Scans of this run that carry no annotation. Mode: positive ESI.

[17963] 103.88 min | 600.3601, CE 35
{207.1776, 5}  {209.1924, 4}  {221.0311, 14}  {223.2397, 4}  {233.0270, 4}
{237.1523, 3}  {281.2215, 5}  {289.1428, 3}  {299.2722, 4}  {364.2888, 6}
{365.3132, 3}  {373.3160, 3}  {377.3503, 6}  {391.2692, 6}  {415.3590, 3}
{417.4213, 4}  {441.3579, 9}  {507.4096, 100}  {508.3760, 27}  {563.6222, 9}
{581.4969, 47}  {582.5004, 13}

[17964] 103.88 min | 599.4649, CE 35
{207.1656, 3}  {209.2367, 3}  {221.1738, 12}  {235.1476, 3}  {237.1597, 3}
{281.2181, 4}  {299.2955, 3}  {321.2984, 2}  {331.2823, 2}  {359.2214, 4}
{364.2787, 4}  {365.3941, 4}  {373.3231, 3}  {377.2924, 3}  {391.2524, 5}
{415.3290, 4}  {441.5394, 5}  {489.4478, 4}  {493.2705, 5}  {507.3770, 100}
{563.4180, 6}  {581.5501, 30}

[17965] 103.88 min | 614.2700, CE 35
{221.1736, 31}  {247.2492, 24}  {290.1673, 15}  {304.1086, 20}  {335.2094, 16}
{357.2348, 12}  {378.4279, 11}  {380.1940, 16}  {394.4056, 13}  {405.4326, 24}
{414.3386, 12}  {417.1719, 25}  {439.4541, 41}  {471.1898, 12}  {521.5300, 88}
{522.7151, 15}  {555.5738, 16}  {568.0242, 25}  {581.3087, 12}  {585.4094, 13}
{595.4781, 100}  {596.7121, 41}

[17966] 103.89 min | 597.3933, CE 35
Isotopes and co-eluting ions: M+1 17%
{209.1244, 18}  {223.2101, 8}  {251.2736, 17}  {325.1612, 10}  {353.4003, 10}
{375.4460, 8}  {377.2725, 8}  {381.1162, 7}  {383.1082, 8}  {399.4652, 19}
{429.3433, 16}  {459.1290, 7}  {482.3953, 11}  {495.3195, 8}  {513.7276, 13}
{523.6076, 13}  {537.6743, 7}  {539.5773, 21}  {555.4084, 18}  {565.3925, 18}
{569.5025, 13}  {579.5287, 100}

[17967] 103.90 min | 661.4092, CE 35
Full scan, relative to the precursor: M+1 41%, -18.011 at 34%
{221.0949, 25}  {247.1172, 21}  {286.3298, 20}  {298.2624, 14}  {299.1931, 11}
{312.1874, 12}  {329.2012, 19}  {345.2990, 39}  {346.3593, 12}  {382.3321, 28}
{411.2672, 17}  {437.1305, 42}  {438.3365, 23}  {523.4164, 11}  {524.2073, 11}
{569.4025, 40}  {597.4360, 22}  {598.6511, 19}  {615.4813, 100}  {616.5646, 65}
{643.5390, 26}  {644.5396, 29}

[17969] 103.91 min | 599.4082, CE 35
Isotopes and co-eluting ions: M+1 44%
{191.2462, 3}  {203.2145, 3}  {207.1043, 4}  {209.2318, 3}  {221.1865, 11}
{233.1580, 3}  {235.2387, 3}  {237.1055, 3}  {273.1779, 3}  {281.3335, 4}
{287.3203, 3}  {289.2737, 2}  {359.4266, 3}  {377.4025, 5}  {391.3959, 4}
{415.4315, 4}  {441.4356, 5}  {489.4542, 6}  {493.4218, 5}  {507.5031, 100}
{563.4741, 6}  {581.5893, 36}

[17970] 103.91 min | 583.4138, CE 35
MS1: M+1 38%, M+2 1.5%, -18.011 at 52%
{199.1520, 6}  {203.0886, 8}  {209.2134, 7}  {221.0681, 27}  {233.1400, 6}
{235.2625, 7}  {247.2846, 9}  {251.2297, 6}  {283.1567, 7}  {287.2577, 9}
{301.3040, 9}  {357.2527, 7}  {375.3649, 17}  {385.4619, 7}  {403.3981, 10}
{490.2589, 19}  {491.4156, 45}  {509.4968, 7}  {527.4401, 6}  {547.4290, 19}
{564.6365, 16}  {565.5338, 100}

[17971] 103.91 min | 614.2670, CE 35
{205.7944, 23}  {221.0128, 21}  {283.2122, 51}  {303.1396, 25}  {331.3856, 26}
{388.2362, 22}  {391.1859, 36}  {393.1607, 23}  {402.8937, 32}  {406.2488, 28}
{477.5421, 22}  {521.2435, 100}  {522.4022, 21}  {539.6487, 31}  {570.3896, 67}
{571.3894, 33}  {572.6435, 30}  {577.7280, 21}  {594.3786, 58}  {595.4985, 76}
{596.3090, 36}  {597.3787, 29}

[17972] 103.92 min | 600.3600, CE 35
{207.0803, 4}  {209.1447, 6}  {221.1294, 17}  {233.1986, 4}  {237.1256, 5}
{247.1909, 4}  {281.1602, 6}  {359.3493, 5}  {364.4016, 5}  {365.3211, 5}
{373.4175, 4}  {377.3834, 5}  {391.4478, 4}  {401.3498, 4}  {441.3517, 7}
{489.2637, 4}  {493.4468, 6}  {507.4022, 100}  {508.4794, 28}  {563.5189, 7}
{581.5030, 39}  {582.6440, 12}

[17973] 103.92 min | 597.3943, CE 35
{221.1825, 60}  {233.2362, 37}  {285.2940, 19}  {293.2675, 49}  {307.1028, 19}
{323.0719, 18}  {347.0734, 30}  {349.2849, 37}  {375.3138, 26}  {378.3209, 18}
{426.3071, 41}  {445.6567, 26}  {449.3895, 33}  {479.3680, 20}  {483.7497, 31}
{491.2997, 18}  {495.4214, 57}  {561.6870, 44}  {564.5412, 24}  {569.5252, 100}
{579.2142, 83}  {582.5994, 30}

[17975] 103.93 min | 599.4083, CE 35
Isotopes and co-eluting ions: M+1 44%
{203.1984, 3}  {207.1909, 4}  {209.0840, 3}  {221.1470, 11}  {223.1792, 2}
{235.1391, 2}  {263.3136, 3}  {273.1971, 4}  {281.3031, 5}  {285.2121, 2}
{286.2627, 2}  {311.2952, 2}  {359.3664, 2}  {364.3319, 3}  {377.4111, 5}
{391.2772, 5}  {441.4799, 5}  {489.4796, 5}  {493.4648, 3}  {507.4219, 100}
{563.6140, 8}  {581.5595, 28}

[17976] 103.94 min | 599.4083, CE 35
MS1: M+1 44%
{203.1492, 4}  {209.1916, 5}  {221.1988, 15}  {233.2143, 5}  {247.2576, 4}
{261.2632, 3}  {281.1788, 6}  {289.2672, 4}  {299.3010, 4}  {364.4489, 5}
{365.4302, 4}  {373.3269, 4}  {377.3034, 6}  {391.4224, 6}  {441.3868, 7}
{489.3892, 4}  {493.2902, 4}  {507.4037, 100}  {508.3903, 37}  {563.5984, 9}
{581.4951, 40}  {582.5732, 19}

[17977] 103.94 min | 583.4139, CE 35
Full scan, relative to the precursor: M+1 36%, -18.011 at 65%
{194.8976, 6}  {207.1686, 6}  {209.1288, 6}  {221.1659, 26}  {223.1584, 7}
{283.3462, 7}  {301.2357, 8}  {357.2733, 5}  {375.4348, 20}  {385.4103, 5}
{403.4563, 8}  {423.3392, 6}  {425.3420, 8}  {443.4603, 5}  {489.3544, 5}
{490.4201, 11}  {491.5455, 29}  {509.5980, 6}  {527.4864, 6}  {547.5360, 13}
{564.8361, 18}  {565.5275, 100}

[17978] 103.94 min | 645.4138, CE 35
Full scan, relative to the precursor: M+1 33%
{222.9432, 21}  {232.9909, 11}  {279.1976, 13}  {287.2518, 11}  {311.2436, 10}
{312.3707, 24}  {389.7377, 12}  {391.2396, 25}  {513.6830, 11}  {525.4752, 13}
{540.4774, 10}  {552.4821, 54}  {553.4139, 12}  {565.5474, 12}  {580.7876, 12}
{581.5468, 28}  {598.4473, 65}  {599.5407, 96}  {600.7175, 11}  {601.6281, 11}
{602.7498, 14}  {627.5385, 100}

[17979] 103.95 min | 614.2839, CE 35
{233.8536, 73}  {255.2147, 24}  {271.2095, 25}  {275.2975, 28}  {325.2903, 27}
{341.1201, 33}  {369.4053, 26}  {415.3271, 30}  {433.5310, 30}  {480.6801, 27}
{509.5334, 26}  {513.4106, 26}  {515.3438, 23}  {521.4092, 72}  {539.4839, 35}
{556.5030, 33}  {567.7803, 37}  {577.3624, 46}  {586.3687, 45}  {595.7764, 83}
{596.7963, 100}  {599.4285, 27}

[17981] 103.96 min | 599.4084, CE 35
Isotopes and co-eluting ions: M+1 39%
{203.1617, 3}  {207.0790, 3}  {209.2349, 4}  {221.1553, 14}  {233.1557, 3}
{235.1548, 3}  {237.2296, 3}  {263.1349, 3}  {275.1774, 4}  {281.2255, 5}
{299.2037, 4}  {359.2682, 4}  {364.3146, 5}  {377.3024, 5}  {391.2654, 4}
{423.4872, 3}  {441.4299, 7}  {489.4156, 6}  {493.3636, 5}  {507.4738, 100}
{563.5929, 7}  {581.5888, 36}

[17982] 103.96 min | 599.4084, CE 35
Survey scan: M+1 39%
{209.1143, 5}  {221.1169, 16}  {222.1745, 3}  {233.0909, 5}  {237.1904, 4}
{281.3161, 4}  {299.2204, 4}  {303.2733, 3}  {359.4294, 4}  {364.4316, 7}
{365.4139, 5}  {373.3769, 5}  {377.2952, 7}  {391.3430, 10}  {441.4115, 9}
{493.3851, 6}  {507.3857, 100}  {508.4459, 40}  {543.4556, 3}  {563.5026, 5}
{581.4926, 46}  {582.5500, 18}

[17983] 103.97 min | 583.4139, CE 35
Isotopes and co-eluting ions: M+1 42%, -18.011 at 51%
{207.0344, 5}  {209.1048, 7}  {221.1306, 20}  {233.0841, 4}  {237.1963, 5}
{275.2593, 5}  {277.3474, 4}  {285.2643, 4}  {287.1976, 5}  {347.2973, 5}
{349.4016, 7}  {357.3876, 7}  {375.3542, 16}  {379.2227, 6}  {403.4780, 6}
{490.4908, 12}  {491.4253, 32}  {503.5073, 4}  {509.4359, 6}  {527.4290, 4}
{547.5851, 17}  {565.3972, 100}

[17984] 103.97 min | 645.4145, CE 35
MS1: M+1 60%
{221.0983, 20}  {259.0931, 23}  {288.3528, 19}  {293.2833, 27}  {299.3676, 26}
{313.3892, 45}  {378.7227, 22}  {391.4620, 39}  {399.2956, 18}  {405.1584, 24}
{493.4913, 19}  {551.4465, 21}  {562.5187, 20}  {565.2492, 25}  {581.5591, 37}
{585.6610, 34}  {598.3251, 40}  {599.6155, 100}  {600.7366, 17}  {601.4202, 32}
{626.4451, 35}  {627.6423, 86}

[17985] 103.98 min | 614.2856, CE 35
{221.1886, 12}  {248.9545, 16}  {299.1605, 13}  {303.3365, 12}  {339.2237, 12}
{379.4412, 14}  {405.4008, 13}  {415.2473, 22}  {439.2192, 12}  {458.5178, 14}
{521.4495, 54}  {522.5584, 12}  {539.3072, 11}  {553.3373, 19}  {555.5688, 23}
{557.3295, 13}  {571.4811, 15}  {577.6135, 15}  {585.6191, 13}  {595.4833, 100}
{596.6175, 71}  {599.4671, 13}

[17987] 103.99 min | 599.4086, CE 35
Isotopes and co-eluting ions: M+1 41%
{203.1560, 5}  {207.2059, 3}  {209.2138, 4}  {221.1463, 14}  {233.1557, 5}
{237.1760, 4}  {273.1442, 4}  {365.3762, 3}  {377.2416, 7}  {391.2579, 4}
{415.3592, 4}  {441.3404, 6}  {489.5185, 5}  {493.4509, 3}  {507.4218, 100}
{508.5273, 32}  {525.4984, 3}  {545.4750, 3}  {563.5279, 9}  {564.5176, 3}
{581.5379, 41}  {582.4720, 15}

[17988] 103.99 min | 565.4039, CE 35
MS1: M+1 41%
{181.0877, 15}  {221.1101, 62}  {233.1699, 16}  {247.1920, 16}  {261.2414, 13}
{263.2588, 15}  {265.2985, 18}  {277.2672, 14}  {287.3022, 14}  {301.2043, 14}
{313.2582, 14}  {329.1865, 15}  {331.3796, 17}  {357.3139, 40}  {365.3096, 13}
{385.3515, 40}  {407.4399, 15}  {425.3535, 14}  {473.4540, 100}  {485.4841, 15}
{509.4250, 36}  {547.6113, 91}

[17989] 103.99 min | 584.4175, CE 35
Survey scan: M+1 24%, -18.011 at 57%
{203.0643, 5}  {207.1906, 6}  {211.2416, 4}  {221.0860, 14}  {222.2815, 4}
{233.1124, 4}  {235.1562, 4}  {247.1610, 6}  {261.1994, 4}  {375.3308, 12}
{379.3929, 4}  {403.3709, 9}  {404.4824, 5}  {491.4621, 21}  {492.5374, 7}
{503.4438, 4}  {509.3985, 5}  {527.5540, 5}  {547.5104, 13}  {548.5641, 5}
{565.4798, 100}  {566.5065, 45}

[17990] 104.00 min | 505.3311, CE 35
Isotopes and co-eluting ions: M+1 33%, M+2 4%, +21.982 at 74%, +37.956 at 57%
{199.0325, 9}  {217.0386, 10}  {239.2690, 11}  {268.1053, 9}  {269.2759, 60}
{323.3463, 14}  {337.3706, 24}  {347.1911, 14}  {350.2811, 11}  {360.7160, 12}
{363.3290, 14}  {371.3987, 11}  {375.8214, 17}  {377.3281, 14}  {389.3065, 24}
{447.4105, 16}  {448.2417, 16}  {461.7470, 9}  {469.4343, 18}  {478.3332, 16}
{486.5913, 45}  {487.4647, 100}

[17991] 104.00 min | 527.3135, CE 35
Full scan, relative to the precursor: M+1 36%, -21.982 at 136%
{393.2639, 100}

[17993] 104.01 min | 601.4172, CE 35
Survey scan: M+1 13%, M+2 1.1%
{207.1663, 4}  {221.1572, 11}  {222.2168, 6}  {233.1535, 4}  {247.1866, 3}
{352.3260, 4}  {360.4119, 4}  {364.2928, 4}  {366.4077, 4}  {378.3312, 5}
{391.4769, 4}  {392.3825, 4}  {402.2987, 3}  {442.3052, 8}  {490.4852, 4}
{494.4072, 3}  {507.3687, 26}  {508.4157, 100}  {509.5180, 16}  {564.5044, 11}
{582.4799, 67}  {583.5361, 15}

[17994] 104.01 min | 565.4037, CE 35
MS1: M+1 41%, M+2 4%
{185.0850, 15}  {197.1826, 18}  {207.1248, 15}  {210.9435, 16}  {213.1618, 21}
{221.1361, 69}  {237.1966, 15}  {247.2253, 19}  {251.1803, 18}  {253.2354, 14}
{261.2789, 15}  {265.3032, 14}  {271.2083, 19}  {277.0096, 18}  {313.2457, 15}
{331.2466, 14}  {357.2857, 36}  {385.3751, 25}  {473.4534, 79}  {485.5175, 23}
{509.3398, 36}  {547.5302, 100}

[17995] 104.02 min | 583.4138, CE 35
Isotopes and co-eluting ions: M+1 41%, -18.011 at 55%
{203.0952, 4}  {209.1788, 4}  {221.0501, 16}  {247.2422, 5}  {261.2377, 4}
{265.2503, 4}  {283.1625, 5}  {325.2996, 4}  {357.3904, 5}  {375.2584, 16}
{376.3396, 4}  {403.3565, 14}  {404.4269, 4}  {491.3586, 16}  {492.3976, 5}
{503.4388, 5}  {509.4902, 5}  {527.6384, 4}  {547.4940, 11}  {548.5163, 5}
{565.4572, 100}  {566.4897, 44}

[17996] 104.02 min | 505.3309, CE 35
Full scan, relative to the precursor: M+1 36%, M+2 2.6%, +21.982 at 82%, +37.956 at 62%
{149.1082, 32}  {167.0632, 12}  {192.9354, 11}  {207.0119, 11}  {217.1771, 24}
{249.1753, 12}  {269.2897, 73}  {271.1112, 13}  {305.3409, 11}  {319.3291, 20}
{325.4027, 24}  {370.8611, 22}  {387.2713, 20}  {389.4615, 36}  {405.2605, 47}
{407.1685, 10}  {431.2771, 25}  {447.3050, 19}  {448.7242, 19}  {477.1490, 24}
{486.4052, 35}  {487.3989, 100}

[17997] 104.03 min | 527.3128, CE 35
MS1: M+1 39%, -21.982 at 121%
{393.2791, 100}

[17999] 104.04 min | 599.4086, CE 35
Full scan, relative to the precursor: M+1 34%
{209.0961, 6}  {221.1714, 10}  {222.1239, 7}  {237.1953, 4}  {281.0897, 5}
{282.2407, 4}  {299.1667, 3}  {364.2946, 4}  {365.3209, 4}  {366.3221, 4}
{374.4057, 3}  {378.4142, 5}  {391.4157, 4}  {392.2565, 5}  {442.4749, 9}
{507.4227, 21}  {508.4355, 100}  {509.4917, 20}  {521.3347, 4}  {564.5013, 9}
{582.5125, 59}  {583.5178, 16}

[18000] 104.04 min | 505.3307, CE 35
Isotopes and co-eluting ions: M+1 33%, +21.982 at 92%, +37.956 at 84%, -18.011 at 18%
{149.1254, 9}  {215.1479, 6}  {217.2220, 19}  {253.0001, 8}  {255.2910, 7}
{267.2036, 11}  {269.1912, 65}  {271.0649, 26}  {281.2358, 6}  {283.0955, 9}
{323.0970, 9}  {353.3333, 7}  {370.9289, 19}  {387.2985, 18}  {389.3917, 14}
{393.2262, 9}  {405.3095, 25}  {423.5020, 9}  {431.4350, 7}  {469.3767, 15}
{486.7526, 12}  {487.3670, 100}

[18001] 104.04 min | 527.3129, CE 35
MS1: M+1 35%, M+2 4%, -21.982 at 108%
{393.2668, 100}

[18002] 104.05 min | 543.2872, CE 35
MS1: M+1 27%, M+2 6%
{409.2605, 100}

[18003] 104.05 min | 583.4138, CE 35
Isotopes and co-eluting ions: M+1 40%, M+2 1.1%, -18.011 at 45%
{203.1855, 4}  {207.2144, 4}  {209.2112, 4}  {221.1918, 13}  {261.2269, 3}
{275.3256, 3}  {279.1396, 3}  {297.3083, 3}  {349.3024, 3}  {357.3912, 4}
{375.4518, 11}  {376.3777, 4}  {385.2527, 6}  {403.3560, 12}  {491.4747, 8}
{492.5198, 3}  {503.5229, 5}  {509.4234, 6}  {547.4674, 12}  {548.5504, 4}
{565.4825, 100}  {566.4897, 39}

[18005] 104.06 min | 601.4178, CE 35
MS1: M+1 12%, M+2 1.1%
{207.1901, 4}  {209.1774, 5}  {210.1676, 4}  {221.0953, 10}  {222.1737, 9}
{233.2265, 4}  {237.1341, 5}  {282.3058, 5}  {299.1533, 5}  {365.3543, 6}
{378.4211, 4}  {392.4682, 5}  {420.2910, 4}  {442.4300, 6}  {490.5884, 4}
{494.3849, 4}  {507.5256, 30}  {508.4207, 100}  {509.4553, 20}  {564.4985, 14}
{582.4839, 69}  {583.4987, 13}

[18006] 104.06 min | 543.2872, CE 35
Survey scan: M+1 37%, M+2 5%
{409.2053, 100}

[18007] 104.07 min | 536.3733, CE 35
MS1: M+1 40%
{238.1997, 22}  {290.0877, 36}  {295.3401, 16}  {335.4088, 20}  {341.3607, 15}
{362.0952, 20}  {371.1021, 28}  {374.2875, 18}  {443.5322, 17}  {451.8036, 15}
{461.4567, 79}  {475.8969, 36}  {477.4426, 100}  {478.4486, 39}  {492.1081, 41}
{509.5479, 16}  {516.4321, 25}  {517.2706, 44}  {518.4836, 27}  {519.2914, 15}
{520.5726, 20}  {521.5858, 36}

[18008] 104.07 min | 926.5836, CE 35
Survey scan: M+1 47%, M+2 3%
{309.8163, 20}  {415.4019, 23}  {461.7849, 29}  {493.7995, 31}  {515.2280, 27}
{531.4399, 22}  {539.2141, 22}  {567.5557, 41}  {568.4481, 27}  {585.5869, 100}
{669.5065, 23}  {677.7242, 23}  {729.6872, 39}  {791.5619, 34}  {816.0266, 34}
{867.8013, 30}  {869.9290, 20}  {879.8680, 29}  {880.7770, 27}  {881.6449, 47}
{907.8248, 44}  {908.5574, 35}

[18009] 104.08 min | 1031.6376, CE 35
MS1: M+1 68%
{527.2408, 40}  {533.0214, 38}  {596.6400, 43}  {671.7339, 27}  {682.8923, 65}
{697.5122, 54}  {699.8458, 100}  {763.3356, 35}  {793.4290, 41}  {884.2596, 44}
{888.9788, 36}  {895.7596, 33}  {899.2196, 31}  {916.9288, 63}  {920.7292, 34}
{947.1829, 46}  {957.8967, 54}  {974.8745, 33}  {986.8894, 79}  {1012.8549, 76}
{1014.1647, 80}  {1016.0732, 36}

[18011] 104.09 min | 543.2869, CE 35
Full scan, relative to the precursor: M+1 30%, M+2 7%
{409.1620, 100}

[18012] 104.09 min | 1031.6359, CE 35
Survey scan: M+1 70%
{465.0551, 40}  {558.5652, 39}  {572.6270, 34}  {661.2831, 24}  {670.7222, 27}
{679.0083, 32}  {700.5308, 43}  {719.5206, 72}  {765.5925, 51}  {870.7722, 37}
{883.5580, 25}  {884.6722, 71}  {896.0350, 46}  {896.8530, 100}  {931.8782, 22}
{943.2660, 24}  {971.4316, 78}  {973.0220, 47}  {974.4852, 54}  {986.0831, 29}
{996.0801, 33}  {1012.7876, 64}

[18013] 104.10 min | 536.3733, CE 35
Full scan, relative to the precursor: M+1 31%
{176.1393, 10}  {340.7062, 20}  {343.2730, 12}  {348.2747, 24}  {394.0573, 11}
{415.2172, 29}  {430.4027, 14}  {432.4119, 18}  {433.5218, 10}  {463.1992, 22}
{467.8672, 29}  {476.7975, 17}  {479.5626, 15}  {490.4293, 13}  {505.3822, 54}
{507.2947, 36}  {508.5883, 100}  {509.4578, 10}  {517.3318, 10}  {518.4985, 69}
{519.3142, 10}  {522.4485, 16}

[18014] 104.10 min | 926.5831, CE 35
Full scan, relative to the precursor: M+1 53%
{342.2279, 13}  {448.6777, 13}  {499.3188, 13}  {511.8347, 17}  {567.5553, 56}
{576.5400, 15}  {585.4910, 100}  {601.7475, 12}  {611.2806, 13}  {629.5107, 22}
{644.0192, 20}  {717.4399, 12}  {730.7278, 14}  {758.6091, 34}  {795.9835, 12}
{837.8353, 14}  {867.7811, 55}  {868.9359, 46}  {879.6656, 17}  {884.1800, 13}
{908.3046, 35}  {908.9764, 12}

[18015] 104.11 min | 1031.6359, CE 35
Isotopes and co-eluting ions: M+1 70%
{491.5730, 47}  {521.8475, 49}  {684.6331, 52}  {688.3513, 44}  {689.6521, 57}
{724.4902, 85}  {736.5793, 73}  {759.4355, 49}  {787.5610, 58}  {795.7994, 64}
{798.9796, 44}  {809.4282, 91}  {830.6874, 47}  {871.3599, 71}  {884.7802, 92}
{928.7416, 63}  {931.8376, 70}  {958.7766, 39}  {973.7821, 38}  {983.2231, 52}
{996.6941, 47}  {1013.9473, 100}

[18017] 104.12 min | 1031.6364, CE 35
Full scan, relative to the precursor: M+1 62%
{467.1789, 9}  {541.1981, 8}  {551.3574, 13}  {707.8329, 9}  {727.3124, 25}
{855.9443, 8}  {883.4427, 100}  {884.5248, 26}  {890.7363, 12}  {896.4231, 20}
{932.8250, 8}  {943.3292, 8}  {945.9512, 7}  {957.5706, 15}  {964.8422, 9}
{970.8931, 9}  {971.8760, 12}  {985.4418, 28}  {987.0864, 10}  {989.0151, 11}
{989.8860, 7}  {1013.5952, 20}

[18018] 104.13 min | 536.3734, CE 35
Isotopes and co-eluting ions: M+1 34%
{272.0170, 37}  {361.6871, 28}  {401.7716, 23}  {418.1959, 35}  {419.3664, 54}
{422.2173, 19}  {423.9156, 38}  {432.4135, 66}  {434.2487, 30}  {436.3471, 28}
{448.3414, 49}  {465.5381, 27}  {477.1520, 41}  {478.4803, 29}  {480.3427, 51}
{490.3963, 42}  {491.2961, 22}  {493.1873, 21}  {508.3544, 75}  {517.5540, 100}
{518.6182, 87}  {521.3144, 55}

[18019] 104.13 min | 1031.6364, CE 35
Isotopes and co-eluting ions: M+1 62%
{495.5225, 53}  {527.4373, 27}  {528.1178, 26}  {673.6443, 26}  {682.6908, 23}
{793.5542, 27}  {799.8406, 25}  {810.5278, 31}  {831.1022, 30}  {860.0687, 32}
{884.7789, 100}  {896.3181, 33}  {931.8531, 41}  {939.7982, 22}  {942.8231, 30}
{943.6106, 45}  {971.9866, 36}  {973.0757, 45}  {977.4578, 22}  {1013.1226, 25}
{1014.4141, 28}  {1015.1597, 32}

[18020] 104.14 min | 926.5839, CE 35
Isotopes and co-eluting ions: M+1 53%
{567.4114, 30}  {585.4868, 73}  {597.7052, 13}  {644.0377, 13}  {707.9163, 15}
{725.8165, 13}  {745.6733, 30}  {749.0574, 16}  {761.8085, 22}  {791.6323, 20}
{792.2582, 13}  {838.0190, 42}  {853.7498, 13}  {854.9778, 14}  {865.2418, 13}
{867.5725, 100}  {868.4667, 17}  {880.0304, 24}  {880.7143, 27}  {881.7205, 18}
{907.7509, 83}  {908.5871, 65}

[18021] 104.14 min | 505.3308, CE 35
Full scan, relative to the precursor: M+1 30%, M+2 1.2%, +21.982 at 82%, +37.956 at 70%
{168.9072, 13}  {213.2167, 14}  {242.1532, 15}  {256.2658, 12}  {271.1641, 21}
{272.1727, 20}  {324.2242, 26}  {338.3823, 12}  {373.4462, 15}  {380.1902, 14}
{405.1090, 14}  {406.2572, 13}  {407.3758, 14}  {432.3292, 28}  {447.6631, 33}
{460.5393, 21}  {463.1147, 25}  {470.4295, 51}  {476.4954, 40}  {487.8996, 100}
{488.5821, 65}  {491.4355, 14}

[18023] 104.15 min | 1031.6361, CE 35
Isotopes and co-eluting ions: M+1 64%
{529.3059, 44}  {615.0899, 46}  {716.7080, 30}  {728.4952, 48}  {732.7196, 28}
{825.8245, 38}  {884.4315, 100}  {894.9547, 45}  {905.0034, 59}  {914.2535, 46}
{931.3473, 60}  {934.1522, 43}  {944.7220, 47}  {947.0408, 40}  {953.8531, 68}
{956.2833, 26}  {972.5059, 30}  {974.7078, 97}  {978.8604, 39}  {981.9509, 52}
{988.8700, 68}  {1005.0371, 46}

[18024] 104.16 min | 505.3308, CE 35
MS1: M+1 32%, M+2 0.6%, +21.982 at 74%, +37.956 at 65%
{247.2354, 14}  {270.2688, 17}  {282.1795, 12}  {324.2829, 11}  {339.3382, 16}
{355.4300, 23}  {374.4175, 11}  {388.2558, 14}  {393.4028, 18}  {394.1148, 26}
{404.0827, 14}  {406.4020, 49}  {408.4544, 11}  {431.0201, 12}  {447.4803, 41}
{463.4676, 16}  {470.3503, 24}  {477.8214, 12}  {478.5229, 14}  {487.4475, 50}
{488.4267, 100}  {491.5602, 29}

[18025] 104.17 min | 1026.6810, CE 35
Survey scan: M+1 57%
{393.4313, 36}  {490.2635, 42}  {504.5973, 62}  {676.2398, 34}  {703.4309, 32}
{737.7439, 62}  {743.6450, 27}  {745.8010, 34}  {837.7509, 28}  {892.8483, 61}
{899.7286, 65}  {913.4976, 29}  {941.0013, 35}  {950.2736, 30}  {952.2856, 35}
{965.7145, 48}  {968.9990, 36}  {975.4482, 35}  {997.3291, 43}  {998.1426, 73}
{1007.5762, 100}  {1008.8928, 55}

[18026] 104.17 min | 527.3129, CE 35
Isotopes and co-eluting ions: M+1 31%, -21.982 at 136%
{393.2740, 100}  {394.3016, 52}

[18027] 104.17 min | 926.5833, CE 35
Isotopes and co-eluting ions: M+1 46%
{308.7672, 2}  {335.3153, 6}  {493.4759, 4}  {511.5700, 2}  {567.4568, 12}
{585.5129, 100}  {693.6190, 2}  {728.2656, 2}  {729.5526, 3}  {747.2439, 3}
{823.6037, 2}  {908.9510, 4}  {909.8519, 3}

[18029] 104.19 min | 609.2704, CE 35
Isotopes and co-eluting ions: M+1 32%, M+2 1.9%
{531.3937, 13}  {559.4409, 4}  {591.3563, 100}

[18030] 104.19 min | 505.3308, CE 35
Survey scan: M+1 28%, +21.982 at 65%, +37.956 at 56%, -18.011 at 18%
{181.1562, 12}  {189.0588, 10}  {203.1725, 8}  {218.0976, 9}  {267.1835, 13}
{269.2952, 33}  {271.1516, 9}  {337.2053, 13}  {380.2172, 19}  {388.3196, 17}
{389.3171, 11}  {390.1019, 22}  {394.3012, 13}  {405.3305, 19}  {406.3811, 16}
{421.6761, 10}  {423.4567, 27}  {435.4400, 12}  {447.7504, 11}  {469.1401, 8}
{487.2921, 84}  {488.4799, 100}

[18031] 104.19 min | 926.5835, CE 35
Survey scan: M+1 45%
{335.2045, 4}  {401.4847, 5}  {500.6671, 3}  {501.6670, 5}  {511.6517, 5}
{513.7632, 2}  {567.4993, 12}  {585.5612, 100}  {586.6572, 4}  {664.5812, 4}
{711.4933, 4}  {719.5494, 2}  {729.6552, 4}  {745.4031, 4}  {747.5133, 3}
{797.9888, 3}  {839.0815, 3}  {839.9642, 4}  {852.1531, 3}  {883.5971, 2}
{908.7522, 3}  {909.6091, 5}

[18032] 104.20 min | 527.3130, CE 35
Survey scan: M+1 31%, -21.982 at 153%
{393.2856, 100}  {394.2855, 52}

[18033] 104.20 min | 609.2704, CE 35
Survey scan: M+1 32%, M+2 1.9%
{531.3690, 10}  {532.3453, 4}  {559.3908, 3}  {591.3609, 100}  {592.3566, 35}

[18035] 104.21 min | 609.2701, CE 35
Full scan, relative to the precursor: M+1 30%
{531.3801, 12}  {559.4099, 4}  {591.3759, 100}

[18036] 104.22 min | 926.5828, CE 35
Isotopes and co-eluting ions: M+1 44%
{335.3010, 5}  {337.3843, 4}  {361.4107, 9}  {389.7297, 3}  {469.5247, 6}
{475.5168, 5}  {493.6030, 8}  {501.1830, 3}  {567.6384, 23}  {585.5047, 100}
{600.2018, 3}  {661.9191, 4}  {679.3199, 4}  {701.4531, 5}  {713.7871, 3}
{724.2175, 3}  {729.4159, 6}  {730.5969, 5}  {747.2798, 4}  {867.5335, 3}
{895.0507, 3}  {908.8970, 12}

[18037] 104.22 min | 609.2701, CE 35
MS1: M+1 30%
{531.3979, 9}  {532.4464, 5}  {559.3425, 3}  {591.3364, 100}  {592.3510, 35}

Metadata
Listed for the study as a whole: Petroselinum crispum, blank sample
Acquired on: LTQ-FT (Thermo Fisher Scientific)
Sample: tissue: shoot; treatment: cultivation shelf grown; organism: Petroselinum crispum; cultivar: Paramount
Study: LC-MS analysis of parsley
